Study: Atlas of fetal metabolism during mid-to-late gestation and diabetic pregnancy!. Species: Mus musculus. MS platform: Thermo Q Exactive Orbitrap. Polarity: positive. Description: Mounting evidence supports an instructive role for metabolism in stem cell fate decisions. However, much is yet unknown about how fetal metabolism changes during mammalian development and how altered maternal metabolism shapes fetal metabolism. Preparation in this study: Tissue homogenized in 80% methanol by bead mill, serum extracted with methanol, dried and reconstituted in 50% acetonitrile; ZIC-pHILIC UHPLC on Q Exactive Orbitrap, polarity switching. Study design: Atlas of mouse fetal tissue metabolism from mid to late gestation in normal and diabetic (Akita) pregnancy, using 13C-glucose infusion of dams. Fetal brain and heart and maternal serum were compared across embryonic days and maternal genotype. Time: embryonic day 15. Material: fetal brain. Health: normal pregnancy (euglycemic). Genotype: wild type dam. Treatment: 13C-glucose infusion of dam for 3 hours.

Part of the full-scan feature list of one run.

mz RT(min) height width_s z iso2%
210.196 0.35 4.7e3 24 - -
140.070 0.35 4.7e3 24 - -
220.177 0.46 5.6e3 58 - -
421.198 0.46 4.7e3 27 - -
421.320 0.46 4.6e3 24 - -
438.008 0.46 4.3e3 21 - -
164.136 0.46 3.7e3 38 - -
209.153 0.51 4.4e3 31 - -
210.071 0.58 4.9e3 52 - -
118.090 0.58 4.0e3 21 - -
174.075 0.58 4.0e3 31 - -
645.123 0.63 5.8e3 58 - -
185.128 0.63 5.6e3 41 - -
287.220 0.63 4.4e3 44 - -
147.112 0.63 4.4e3 31 - -
253.146 0.63 3.8e3 24 - -
167.081 0.69 4.1e3 37 - -
257.098 0.75 4.7e3 41 - -
166.049 0.75 4.4e3 20 - -
171.120 0.81 7.1e3 27 - -
333.188 0.81 4.2e3 61 - -
155.070 0.81 4.0e3 38 - -
212.131 0.86 2.9e4 27 - -
212.121 0.86 1.0e4 27 - -
205.118 0.86 4.7e3 34 - -
104.074 0.92 4.5e3 20 - -
229.126 0.92 4.3e3 52 - -
241.144 0.92 4.0e3 31 - -
212.175 0.97 4.2e4 58 - -
212.009 0.97 2.6e4 37 - -
299.159 0.97 4.8e3 21 - -
216.195 0.97 4.8e3 38 - -
243.194 0.97 4.4e3 55 - -
161.117 0.97 4.1e3 34 - -
421.198 0.97 4.0e3 21 - -
232.190 1.03 4.2e3 24 - -
174.148 1.03 4.1e3 48 - -
225.195 1.03 4.0e3 41 - -
166.064 1.03 3.9e3 21 - -
135.116 1.09 6.2e3 38 - -
234.116 1.09 5.6e3 41 - -
177.111 1.09 4.8e3 34 - -
213.132 1.09 4.8e3 41 - -
204.159 1.09 4.6e3 52 - -
199.096 1.09 4.3e3 45 - -
171.171 1.14 6.8e3 52 - -
173.128 1.14 5.3e3 41 - -
447.158 1.14 4.2e3 55 - -
212.074 1.20 1.2e4 27 - -
410.181 1.20 4.6e3 24 - -
382.199 1.32 5.0e4 51 - -
834.525 1.42 1.1e5 18 - -
391.283 1.47 2.1e5 24 - -
89.953 1.47 2.1e5 21 - -
732.334 1.47 2.0e5 18 - -
792.586 1.47 2.0e5 24 - -
818.603 1.47 1.9e5 24 - -
294.860 1.47 1.9e5 24 - -
86.727 1.47 1.9e5 24 - -
256.849 1.47 1.8e5 24 - -
90.066 1.47 1.8e5 27 - -
85.395 1.47 1.7e5 15 - -
89.729 1.47 1.6e5 21 - -
621.307 1.47 1.5e5 21 - -
434.778 1.47 1.4e5 30 - -
92.508 1.47 1.2e5 18 - -
81.617 1.51 2.2e5 27 - -
716.519 1.51 2.0e5 30 - -
424.361 1.51 2.0e5 26 - -
526.430 1.51 1.9e5 27 - -
84.731 1.51 1.8e5 24 - -
71.085 1.51 1.7e5 12 - -
78.391 1.51 1.7e5 27 - -
576.407 1.51 1.7e5 26 - -
540.445 1.51 1.7e5 23 - -
84.060 1.51 1.5e5 18 - -
87.510 1.51 1.4e5 27 - -
350.206 1.51 1.4e5 12 - -
557.502 1.51 1.3e5 24 - -
450.377 1.51 1.3e5 23 - -
752.519 1.51 1.2e5 33 - -
370.276 1.51 9.0e4 30 - -
75.389 1.51 8.9e4 15 - -
676.488 1.56 2.2e5 26 - -
732.483 1.56 2.2e5 29 - -
496.419 1.56 2.2e5 15 - -
650.437 1.56 2.1e5 29 - -
738.503 1.56 2.1e5 21 - -
701.556 1.56 1.8e5 32 - -
380.335 1.56 1.8e5 26 - -
149.023 1.56 1.7e5 48 - -
271.225 1.56 1.7e5 30 - -
78.615 1.56 1.7e5 23 - -
299.257 1.56 1.6e5 26 - -
87.175 1.56 1.6e5 26 - -
468.388 1.56 1.6e5 23 - -
638.308 1.56 1.4e5 21 - -
294.205 1.56 1.4e5 24 - -
862.625 1.56 1.3e5 24 - -
184.065 1.56 9.4e4 23 - -
212.200 1.61 2.2e5 15 - -
140.885 1.61 2.1e5 21 - -
668.461 1.61 2.1e5 15 - -
732.760 1.61 1.6e5 24 - -
296.294 1.61 1.6e5 33 - -
570.456 1.61 1.5e5 15 - -
210.184 1.61 1.5e5 21 - -
256.306 1.61 1.5e5 30 - -
83.085 1.61 1.4e5 33 - -
70.065 1.61 1.4e5 26 - -
256.217 1.61 1.4e5 18 - -
399.249 1.61 1.3e5 23 - -
860.611 1.61 1.2e5 18 - -
320.314 1.61 1.1e5 18 - -
70.820 1.61 9.7e4 26 - -
78.502 1.61 7.9e4 18 - -
332.148 1.67 2.2e5 24 - -
254.247 1.67 2.1e5 27 - -
228.195 1.67 2.1e5 33 - -
526.291 1.67 1.9e5 21 - -
71.085 1.67 1.7e5 18 - -
135.080 1.67 1.7e5 24 - -
589.564 1.67 1.5e5 18 - -
356.278 1.67 1.5e5 18 - -
125.096 1.67 1.5e5 33 - -
700.488 1.67 1.4e5 18 - -
280.199 1.67 1.0e5 18 - -
400.304 1.71 2.2e5 24 - -
544.338 1.71 2.1e5 24 - -
401.158 1.71 1.7e5 18 - -
507.487 1.71 1.6e5 18 - -
267.122 1.71 1.5e5 29 - -
196.169 1.71 1.3e5 18 - -
308.220 1.71 1.1e5 21 - -
172.169 1.76 2.0e5 21 - -
200.164 1.76 1.9e5 15 - -
469.173 1.76 1.9e5 15 - -
280.389 1.76 1.8e5 33 - -
480.307 1.76 1.7e5 15 - -
182.153 1.76 1.6e5 27 - -
438.296 1.76 1.5e5 21 - -
107.070 1.76 1.5e5 12 - -
396.309 1.76 1.5e5 29 - -
398.325 1.76 1.4e5 18 - -
502.293 1.76 1.4e5 15 - -
376.340 1.76 1.3e5 57 - -
226.216 1.76 1.2e5 26 - -
207.158 1.76 1.1e5 24 - -
299.361 1.76 8.3e4 15 - -
109.101 1.81 2.1e5 27 - -
563.390 1.81 2.0e5 12 - -
432.279 1.81 1.7e5 12 - -
272.257 1.81 1.6e5 21 - -
210.148 1.81 1.5e5 30 - -
245.185 1.81 1.4e5 18 - -
370.294 1.81 1.4e5 15 - -
428.372 1.81 1.3e5 21 - -
388.252 1.86 2.1e5 12 - -
244.226 1.86 1.9e5 12 - -
225.148 1.86 1.9e5 21 - -
208.190 1.86 9.6e4 18 - -
141.090 1.86 7.4e4 30 - -
300.288 1.91 1.5e5 33 - -
224.164 1.91 1.5e5 12 - -
266.205 1.91 1.5e5 12 - -
207.137 1.91 1.4e5 21 - -
188.164 1.91 1.2e5 12 - -
311.304 1.91 1.1e5 33 - -
219.112 1.96 1.9e5 9 - -
158.117 1.96 1.7e5 30 - -
221.169 1.96 1.6e5 21 - -
246.242 1.96 1.6e5 15 - -
228.159 1.96 1.0e5 15 - -
518.319 1.96 8.1e4 31 - -
313.174 1.96 7.9e4 156 - -
139.111 2.01 2.0e5 15 - -
186.112 2.01 1.7e5 15 - -
198.148 2.01 1.7e5 24 - -
244.153 2.01 1.6e5 9 - -
288.216 2.01 1.6e5 16 - -
200.144 2.01 1.5e5 12 - -
220.153 2.01 1.5e5 9 - -
171.101 2.01 1.4e5 24 - -
218.138 2.01 1.3e5 24 - -
121.101 2.01 1.2e5 21 - -
228.122 2.01 1.0e5 21 - -
172.096 2.01 8.7e4 114 - -
213.112 2.01 6.9e4 12 - -
275.105 2.06 8.7e4 22 - -
203.138 2.06 8.1e4 37 - -
257.148 2.06 6.6e4 152 - -
194.117 2.11 1.3e5 228 - -
125.071 2.11 1.1e5 34 - -
146.117 2.11 1.0e5 22 - -
383.325 2.11 9.6e4 46 - -
212.104 2.11 7.9e4 32 - -
151.096 2.17 2.1e5 29 - -
168.122 2.17 1.4e5 25 - -
130.086 2.17 9.1e4 47 - -
462.296 2.17 8.4e4 13 - -
